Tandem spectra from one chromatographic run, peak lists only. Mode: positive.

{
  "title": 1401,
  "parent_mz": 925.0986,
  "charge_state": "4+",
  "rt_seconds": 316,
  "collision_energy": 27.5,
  "masses": [283.1745, 309.2797, 310.2839, 417.0300, 479.2758, 884.8302, 1544.8613],
  "heights": [9, 100, 14, 8, 10, 13, 13]
}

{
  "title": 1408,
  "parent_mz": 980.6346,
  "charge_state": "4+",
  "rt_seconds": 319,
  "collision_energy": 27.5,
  "masses": [284.2641, 307.2650, 309.2794, 310.2840, 482.2923, 508.3660, 572.5510, 682.7027, 959.0632, 1334.6505, 1373.7302, 1605.3301, 1828.5486, 2756.5762],
  "heights": [6, 8, 100, 14, 6, 7, 7, 9, 9, 8, 9, 8, 9, 8]
}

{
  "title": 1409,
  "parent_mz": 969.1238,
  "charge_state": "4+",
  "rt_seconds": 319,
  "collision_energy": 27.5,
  "masses": [307.2661, 309.2795, 310.2831, 1044.7461, 1265.0698, 1745.6141],
  "heights": [7, 100, 15, 10, 10, 11]
}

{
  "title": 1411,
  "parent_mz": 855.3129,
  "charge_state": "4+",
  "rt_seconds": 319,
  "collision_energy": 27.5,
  "masses": [307.2658, 309.2790, 310.2823, 472.9881, 509.2444, 629.6232, 1713.2120],
  "heights": [7, 100, 12, 8, 9, 11, 9]
}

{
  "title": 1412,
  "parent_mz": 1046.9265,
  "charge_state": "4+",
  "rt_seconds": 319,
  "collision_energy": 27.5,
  "masses": [309.2796, 310.2843, 312.3465, 472.6543, 508.4045, 623.3610, 864.6693, 982.0330, 1429.3655, 3212.3682, 3927.0901],
  "heights": [100, 30, 14, 14, 19, 17, 22, 20, 18, 24, 21]
}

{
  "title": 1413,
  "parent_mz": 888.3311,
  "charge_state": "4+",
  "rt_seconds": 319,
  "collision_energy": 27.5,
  "masses": [309.2797, 310.2829, 347.1343, 491.1156, 498.9734, 508.4279, 1505.2228, 1596.2850, 2691.5322],
  "heights": [100, 18, 9, 10, 10, 9, 12, 13, 12]
}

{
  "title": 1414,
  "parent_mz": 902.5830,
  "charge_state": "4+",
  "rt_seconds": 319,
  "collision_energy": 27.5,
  "masses": [307.4922, 309.2789, 310.2836, 442.8738, 487.7013, 724.9968, 764.2487, 1272.5112, 2070.4937, 2463.5454],
  "heights": [11, 100, 12, 11, 10, 13, 14, 16, 14, 15]
}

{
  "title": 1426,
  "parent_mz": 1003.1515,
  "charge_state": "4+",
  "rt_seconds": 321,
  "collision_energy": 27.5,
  "masses": [296.3045, 309.2790, 310.2827, 327.1969, 391.4033, 399.5466, 508.2848, 994.5623],
  "heights": [5, 100, 19, 7, 6, 6, 6, 8]
}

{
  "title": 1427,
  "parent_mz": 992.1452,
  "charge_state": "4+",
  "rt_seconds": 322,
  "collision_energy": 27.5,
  "masses": [309.2794, 310.2835, 350.2751, 371.2313, 553.2890, 749.1479, 763.7101, 1016.0576],
  "heights": [100, 20, 6, 9, 8, 10, 10, 9]
}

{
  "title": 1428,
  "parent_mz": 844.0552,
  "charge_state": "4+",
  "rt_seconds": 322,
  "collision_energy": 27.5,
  "masses": [298.0761, 309.2795, 310.2847, 508.3601, 597.0685, 717.7615, 991.6495, 2693.5786, 2919.8542, 3147.8884, 3193.9326],
  "heights": [10, 100, 15, 11, 10, 11, 13, 14, 14, 15, 15]
}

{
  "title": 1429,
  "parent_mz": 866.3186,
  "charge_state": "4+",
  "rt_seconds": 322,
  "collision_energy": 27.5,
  "masses": [309.2791, 309.3094, 310.2846, 372.4491, 412.6821, 508.3519, 528.8895, 544.1606, 547.2264, 675.7599, 677.7050, 690.8147, 703.6287, 1822.2106],
  "heights": [100, 7, 19, 7, 6, 9, 7, 8, 7, 9, 7, 7, 7, 8]
}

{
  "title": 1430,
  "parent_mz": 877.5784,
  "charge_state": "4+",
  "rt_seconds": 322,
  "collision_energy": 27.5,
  "masses": [309.2791, 310.2841, 327.2002, 402.3259, 412.6560, 552.5759, 681.8116, 695.5262, 725.3105, 732.3737, 861.9737, 1688.8013, 2069.8748, 3361.5176],
  "heights": [100, 23, 8, 6, 8, 7, 7, 8, 8, 8, 8, 10, 10, 11]
}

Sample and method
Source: Mus musculus
Acquired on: Thermo Q Exactive Orbitrap
Material: blood plasma
Treatment: dimethyl fumarate
Medium: control diet
Run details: sample source: Plasma; diet: ctrl
Data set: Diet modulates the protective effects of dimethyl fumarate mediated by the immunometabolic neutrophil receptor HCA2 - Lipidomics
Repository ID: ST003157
